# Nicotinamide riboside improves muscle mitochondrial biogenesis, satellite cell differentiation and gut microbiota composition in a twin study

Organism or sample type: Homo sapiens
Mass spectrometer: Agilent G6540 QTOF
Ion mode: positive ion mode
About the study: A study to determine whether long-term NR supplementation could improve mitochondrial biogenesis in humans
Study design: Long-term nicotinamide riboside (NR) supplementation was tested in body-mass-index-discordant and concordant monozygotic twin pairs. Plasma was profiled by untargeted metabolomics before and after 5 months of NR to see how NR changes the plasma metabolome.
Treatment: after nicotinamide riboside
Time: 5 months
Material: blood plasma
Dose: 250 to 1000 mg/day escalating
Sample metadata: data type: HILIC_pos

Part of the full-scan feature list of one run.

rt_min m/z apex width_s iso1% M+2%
0.08 538.538 8.4e2 14 - -
0.10 277.198 5.4e2 4 - -
0.10 409.334 4.1e2 4 - -
0.11 440.378 6.9e2 3 - -
0.11 429.335 6.0e2 4 - -
0.11 572.461 4.9e2 10 - -
0.11 182.986 4.4e2 7 - -
0.11 279.279 4.0e2 9 - -
0.12 472.376 4.8e2 6 - -
0.13 306.277 4.5e2 5 - -
0.13 225.122 4.4e2 4 - -
0.13 388.251 4.2e2 4 - -
0.14 224.132 6.7e2 11 - -
0.14 128.107 4.5e2 13 - -
0.14 266.105 3.9e2 4 - -
0.15 227.155 1.3e3 5 - -
0.15 279.156 5.3e2 6 - -
0.15 498.409 5.2e2 12 - -
0.15 711.211 4.2e2 3 - -
0.15 200.201 3.8e2 5 - -
0.17 280.237 6.2e2 7 - -
0.17 306.281 4.4e2 4 - -
0.18 178.160 8.4e2 7 - -
0.18 223.990 4.2e2 6 - -
0.18 197.128 4.1e2 10 - -
0.19 199.127 1.1e3 18 - -
0.19 125.090 1.0e3 21 - -
0.19 172.169 4.8e2 17 - -
0.19 272.258 4.2e2 8 - -
0.20 408.332 7.6e2 14 - -
0.20 142.096 6.0e2 9 - -
0.20 183.148 3.9e2 6 - -
0.21 410.345 7.3e2 6 - -
0.21 382.380 6.0e2 13 - -
0.21 364.307 5.6e2 7 - -
0.21 924.011 5.2e2 15 - -
0.21 153.138 5.0e2 17 - -
0.21 268.226 4.4e2 5 - -
0.22 237.233 8.2e2 13 - -
0.22 172.097 6.8e2 9 - -
